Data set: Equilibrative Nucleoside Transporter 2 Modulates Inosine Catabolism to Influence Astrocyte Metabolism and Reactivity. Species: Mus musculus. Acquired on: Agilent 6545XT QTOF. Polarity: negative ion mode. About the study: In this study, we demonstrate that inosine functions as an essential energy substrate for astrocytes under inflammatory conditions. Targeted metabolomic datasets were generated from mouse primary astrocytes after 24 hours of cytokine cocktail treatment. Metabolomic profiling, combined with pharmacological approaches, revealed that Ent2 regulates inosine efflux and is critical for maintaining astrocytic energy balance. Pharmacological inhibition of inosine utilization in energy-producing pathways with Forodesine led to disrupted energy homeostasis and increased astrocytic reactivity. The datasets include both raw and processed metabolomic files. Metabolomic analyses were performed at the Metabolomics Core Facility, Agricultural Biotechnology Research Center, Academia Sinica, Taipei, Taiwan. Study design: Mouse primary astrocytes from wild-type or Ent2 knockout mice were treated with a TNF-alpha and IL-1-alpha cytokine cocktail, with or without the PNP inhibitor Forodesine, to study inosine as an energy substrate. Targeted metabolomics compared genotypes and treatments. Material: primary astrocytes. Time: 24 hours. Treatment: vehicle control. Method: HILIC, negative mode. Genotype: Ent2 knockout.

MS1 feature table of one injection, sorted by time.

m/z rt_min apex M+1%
87.0 0.19 2.8e2 -
80.9 0.28 2.9e2 -
78.9 0.28 2.7e2 -
73.0 0.32 3.2e2 -
122.0 0.40 3.1e2 -
117.0 0.42 3.3e2 -
136.9 0.49 3.2e2 -
99.0 0.55 3.1e2 -
80.9 0.56 3.2e2 -
80.9 0.70 3.1e2 -
117.0 0.70 2.9e2 -
78.9 0.79 2.7e2 -
217.0 1.23 3.2e2 -
199.9 1.25 3.3e2 -
124.0 1.25 3.1e2 -
217.0 1.50 3.2e2 -
81.0 1.50 2.7e2 -
173.0 1.58 3.1e2 -
255.2 1.64 3.5e2 -
107.0 1.68 2.9e2 -
146.0 1.72 3.3e2 -
255.2 1.85 3.3e2 -
649.4 2.12 2.8e2 -
132.9 2.13 2.7e2 -
69.0 2.14 2.4e2 -
223.0 2.14 3.4e2 -
673.4 2.16 3.4e2 -
267.1 2.21 3.2e2 -
203.1 2.28 3.5e2 -
117.0 2.28 3.0e2 -
150.0 2.32 3.6e2 -
201.0 2.38 3.5e2 -
127.0 2.46 3.4e2 -
236.0 2.49 3.5e2 -
89.0 2.49 3.1e2 -
306.0 2.49 3.0e2 -
154.9 2.50 3.3e2 -
134.1 2.54 3.5e2 -
73.0 2.60 2.8e2 -
154.9 2.63 3.2e2 -
255.2 2.76 3.4e2 -
59.0 2.79 2.9e2 -
257.9 2.88 3.5e2 -
67.0 2.94 3.2e2 -
157.0 2.94 2.6e2 -
85.0 2.97 3.6e2 -
287.0 3.03 3.0e2 -
107.0 3.05 3.4e2 -
206.0 3.12 2.8e2 -
157.0 3.13 3.6e2 -
202.0 3.15 3.1e2 -
175.0 3.17 3.2e2 -
842.7 3.32 2.7e2 -
952.7 3.34 3.5e2 -
1082.7 3.37 3.3e2 -
1010.8 3.44 2.8e2 -
1059.7 3.45 2.7e2 -
991.8 3.46 2.6e2 -
1040.3 3.48 3.1e2 -
989.8 3.51 3.0e2 -
1305.7 3.53 2.6e2 -
1237.7 3.53 3.5e2 82
1274.7 3.53 2.9e2 -
1089.8 3.54 3.3e2 -
1333.7 3.58 3.5e2 -
1139.8 3.59 3.4e2 -
1284.7 3.61 3.4e2 -
1332.7 3.61 3.1e2 -
1236.2 3.61 2.5e2 -
228.0 3.63 3.1e2 -
1140.8 3.63 3.1e2 -
130.1 3.69 3.6e2 -
1122.8 3.73 3.2e2 -
1083.0 3.82 3.1e2 -
1026.0 3.82 3.0e2 -
127.0 3.83 3.0e2 -
201.0 3.88 3.4e2 -
115.0 3.96 3.1e2 -
131.0 4.06 3.6e2 -
201.0 4.08 3.2e2 -
153.0 4.13 3.2e2 -
220.9 4.19 3.0e2 -
151.0 4.22 3.1e2 -
114.0 4.26 2.7e2 -
173.0 4.32 3.4e2 -
154.9 4.42 2.7e2 -
173.0 4.44 3.0e2 -
288.1 4.47 3.1e2 -
173.0 4.58 3.4e2 -
114.0 4.62 3.6e2 -
217.0 4.62 3.1e2 -
424.0 4.82 2.9e2 -
217.0 4.87 2.7e2 -
78.0 5.29 3.2e2 -
134.0 5.31 3.6e2 -
133.0 5.39 3.5e2 -
412.9 5.43 3.5e2 -
526.8 5.44 3.5e2 -
314.9 5.44 3.3e2 -
488.9 5.46 3.6e2 -
196.9 5.51 2.9e2 -
340.6 5.66 3.7e2 -
425.1 5.66 3.4e2 -
67.0 5.80 3.3e2 -
155.0 5.82 3.4e2 -
165.0 5.84 3.7e2 -
259.0 5.84 3.4e2 -
201.0 5.90 3.7e2 -
158.9 5.91 3.4e2 -
517.0 5.92 3.1e2 -
641.9 5.95 3.3e2 -
273.0 5.98 3.2e2 -
435.1 6.01 3.5e2 -
265.1 6.02 2.6e2 -
173.0 6.04 2.9e2 -
164.0 6.04 2.9e2 -
176.9 6.08 2.7e2 -
141.0 6.09 3.0e2 -
136.9 6.09 2.4e2 -
78.0 6.11 2.8e2 -
404.1 6.15 3.1e2 -
667.1 6.16 2.9e2 -
123.9 6.18 3.4e2 -
520.9 6.19 2.7e2 -
80.9 6.37 2.5e2 -
234.0 6.41 3.6e2 -
201.0 6.48 2.5e2 -
80.9 6.58 2.7e2 -
234.0 6.67 3.3e2 -
216.1 6.70 3.5e2 -
157.0 6.91 2.5e2 -
198.0 7.11 2.4e2 -
167.0 7.17 2.9e2 -
257.0 7.23 2.5e2 -
234.0 7.24 3.5e2 -
292.9 7.25 2.7e2 -
66.0 7.40 2.6e2 -
257.0 7.44 3.4e2 -
80.9 7.47 2.8e2 -
167.0 7.51 3.1e2 -
1239.4 7.59 3.6e2 107
167.0 7.61 3.4e2 -
189.0 7.69 2.9e2 -
189.0 7.81 3.5e2 -
66.0 7.86 3.6e2 -
198.0 7.97 2.5e2 -
417.1 7.99 2.8e2 -
80.9 8.10 3.6e2 -
66.0 8.11 2.9e2 -
258.9 8.29 3.3e2 -
83.0 8.30 3.6e2 -
416.1 8.42 3.0e2 -
234.9 8.42 2.9e2 -
336.9 8.55 2.8e2 -
199.0 8.57 2.5e2 -
83.0 8.59 2.9e2 -
436.1 8.61 2.6e2 -
252.0 8.62 3.6e2 -
234.9 8.62 3.2e2 -
483.7 8.63 3.5e2 -
66.0 8.68 3.5e2 -
483.7 8.69 3.5e2 -
303.5 8.74 3.4e2 -
116.9 8.83 3.2e2 -
198.0 8.83 3.0e2 -
684.3 8.88 3.4e2 -
477.7 8.91 3.3e2 -
221.0 9.07 2.7e2 -
234.9 9.09 3.4e2 -
116.9 9.09 3.0e2 -
477.7 9.13 3.2e2 -
198.0 9.16 3.0e2 -
463.1 9.18 3.6e2 -
80.9 9.22 2.8e2 -
120.0 9.23 3.1e2 -
303.5 9.25 3.7e2 -
85.0 9.33 3.6e2 -
234.9 9.38 3.0e2 -
120.0 9.38 3.4e2 -
233.0 9.38 2.8e2 -
463.0 9.42 2.8e2 -
260.1 9.42 2.6e2 -
80.9 9.44 2.9e2 -
120.0 9.46 3.0e2 -
416.1 9.57 3.3e2 -
260.1 9.57 2.9e2 -
120.0 9.58 3.4e2 -
234.9 9.58 3.5e2 -
478.1 9.58 2.9e2 -
301.0 9.63 3.1e2 -
221.0 9.63 2.8e2 -
120.0 9.64 3.4e2 -
62.0 9.64 3.0e2 -
260.1 9.69 3.7e2 -
463.1 9.69 3.1e2 -
344.0 9.72 2.9e2 -
80.9 9.73 3.2e2 -
416.1 9.74 3.1e2 -
120.0 9.79 3.2e2 -
396.9 9.80 3.6e2 -
469.1 9.82 3.3e2 -
221.0 9.83 2.5e2 -
484.1 9.84 3.2e2 -
372.1 9.84 3.1e2 -
97.0 9.86 2.8e2 -
467.0 9.88 2.9e2 -
301.0 9.90 2.8e2 -
120.0 9.94 3.7e2 -
233.0 9.96 3.4e2 -
281.1 9.98 2.6e2 -
234.9 9.98 3.5e2 -
489.1 10.01 3.3e2 -
344.0 10.01 2.9e2 -
116.9 10.04 3.7e2 -
372.1 10.04 3.2e2 -
347.1 10.05 2.7e2 -
80.9 10.06 3.0e2 -
237.6 10.12 2.9e2 -
469.1 10.12 3.6e2 -
62.0 10.16 3.5e2 -
347.1 10.16 2.5e2 -
544.4 10.17 3.2e2 -
97.0 10.20 3.2e2 -
489.7 10.22 3.0e2 -
372.1 10.22 3.3e2 -
344.0 10.24 2.8e2 -
301.0 10.25 3.0e2 -
456.1 10.26 2.5e2 -
62.0 10.27 3.4e2 -
544.4 10.27 3.2e2 -
467.2 10.27 2.8e2 -
468.7 10.29 3.1e2 -
489.1 10.29 3.1e2 -
198.0 10.29 3.0e2 -
85.0 10.30 3.0e2 -
208.0 10.31 3.5e2 -
199.0 10.33 2.7e2 -
396.9 10.34 3.5e2 -
456.1 10.37 2.9e2 -
97.0 10.39 2.9e2 -
281.5 10.40 3.1e2 -
301.0 10.40 2.8e2 -
221.0 10.41 3.0e2 -
80.9 10.42 3.1e2 -
466.9 10.42 3.6e2 -
120.0 10.42 3.2e2 -
116.9 10.42 2.7e2 -
237.6 10.47 2.8e2 -
120.0 10.51 3.6e2 -
337.9 10.54 2.9e2 -
281.1 10.57 3.3e2 -
301.0 10.57 2.4e2 -
489.7 10.60 3.1e2 -
208.0 10.62 3.0e2 -
617.1 10.71 2.7e2 -
97.0 10.72 3.5e2 -
608.1 10.72 3.4e2 -
62.0 10.72 3.1e2 -
372.1 10.74 3.2e2 -
281.5 10.74 3.1e2 -
468.7 10.77 2.9e2 -
617.1 10.78 3.4e2 -
373.1 10.78 2.5e2 -
137.9 10.81 2.6e2 -
234.9 10.86 3.6e2 -
85.0 10.86 2.8e2 -
489.7 10.87 3.6e2 -
97.0 10.87 3.3e2 -
301.0 10.88 2.8e2 -
80.9 10.88 2.8e2 -
471.4 10.89 3.4e2 -
467.3 10.91 2.9e2 -
337.9 10.91 2.5e2 -
85.0 10.96 3.0e2 -
301.0 10.97 3.5e2 -
483.1 10.97 3.2e2 -
490.1 11.06 3.5e2 -
608.1 11.07 3.1e2 -
347.1 11.07 3.0e2 -
120.0 11.09 3.7e2 -
462.6 11.13 3.5e2 -
483.1 11.15 2.8e2 -
451.7 11.16 3.3e2 -
312.1 11.20 3.2e2 -
471.4 11.20 2.5e2 -
463.4 11.21 2.7e2 -
251.0 11.24 3.0e2 -
490.1 11.24 2.9e2 -
484.4 11.25 2.9e2 -
373.1 11.26 3.1e2 -
347.1 11.26 3.2e2 -
445.1 11.26 2.7e2 -
199.0 11.27 3.2e2 -
460.1 11.28 2.8e2 -
111.0 11.31 3.0e2 -
462.5 11.34 3.4e2 -
471.2 11.34 2.9e2 -
329.1 11.34 2.6e2 -
391.1 11.35 3.3e2 -
395.1 11.35 3.1e2 -
445.0 11.36 3.4e2 -
234.9 11.37 3.6e2 -
62.0 11.38 3.0e2 -
550.8 11.40 3.5e2 -
474.8 11.41 3.1e2 -
128.0 11.42 3.2e2 -
411.1 11.43 3.3e2 -
167.0 11.45 2.9e2 -
423.1 11.46 3.4e2 -
318.6 11.46 2.4e2 -
353.1 11.47 3.2e2 -
282.7 11.51 3.3e2 -
617.5 11.51 3.1e2 -
460.1 11.51 2.9e2 -
391.1 11.52 3.0e2 -
445.0 11.54 3.6e2 -
329.1 11.55 3.4e2 -
622.8 11.55 3.3e2 -
478.4 11.56 3.6e2 -
425.6 11.56 3.1e2 -
512.6 11.56 2.9e2 -
451.5 11.57 3.4e2 -
550.8 11.57 3.3e2 -
307.4 11.59 3.1e2 -
484.4 11.61 3.6e2 -
475.1 11.61 3.1e2 -
395.1 11.64 2.6e2 -
434.1 11.66 3.6e2 -
404.1 11.67 3.5e2 -
467.5 11.70 3.7e2 -
80.9 11.70 3.7e2 -
419.1 11.70 3.1e2 -
460.2 11.71 3.2e2 -
545.1 11.77 3.3e2 -
471.6 11.78 3.6e2 -
622.8 11.79 3.5e2 -
352.4 11.81 2.3e2 -
475.1 11.81 2.9e2 -
445.1 11.82 2.9e2 -
361.1 11.83 2.8e2 -
382.1 11.86 3.5e2 -
87.0 11.89 3.0e2 -
62.0 11.89 2.9e2 -
404.1 11.89 2.7e2 -
233.0 11.91 3.3e2 -
73.0 11.91 2.8e2 -
237.6 11.92 3.5e2 -
155.9 11.92 3.3e2 -
281.1 11.94 3.1e2 -
312.0 11.95 3.4e2 -
550.1 11.95 2.9e2 -
483.1 11.97 3.6e2 -
434.1 12.01 2.8e2 -
456.0 12.05 3.5e2 -
404.1 12.05 3.0e2 -
471.3 12.07 3.0e2 -
281.5 12.11 2.6e2 -
258.9 12.14 2.7e2 -
456.0 12.21 2.7e2 -
477.4 12.26 2.9e2 -
623.1 12.28 2.9e2 -
463.4 12.31 2.9e2 -
272.1 12.31 2.5e2 -
73.0 12.36 2.7e2 -
99.0 12.37 2.6e2 -
477.4 12.38 3.2e2 -
462.6 12.42 3.6e2 -
489.4 12.51 3.3e2 -
78.0 12.51 3.3e2 -
120.0 12.54 2.8e2 -
303.5 12.54 2.5e2 -
283.3 12.57 2.8e2 -
69.0 12.58 2.7e2 -
78.9 12.59 3.5e2 -
78.0 12.60 2.8e2 -
85.0 12.63 3.2e2 -
283.3 12.66 2.5e2 -
265.1 12.74 2.9e2 -
283.3 12.79 3.4e2 -
462.6 12.88 2.6e2 -
463.1 12.97 3.2e2 -
478.1 13.05 3.4e2 -
483.4 13.20 2.7e2 -
435.1 13.21 2.4e2 -
78.9 13.28 3.3e2 -
416.1 13.31 3.3e2 -
478.1 13.38 3.0e2 -
80.9 13.52 3.5e2 -
416.1 13.52 3.2e2 -
157.0 13.62 3.0e2 -
136.9 13.64 3.5e2 -
83.0 13.77 2.8e2 -
189.0 13.80 3.0e2 -
69.0 13.85 3.4e2 -
83.0 13.85 2.8e2 -
80.9 13.87 2.7e2 -
283.3 13.88 3.3e2 -
189.0 13.88 2.7e2 -
113.0 13.89 3.1e2 -
69.0 13.99 3.2e2 -
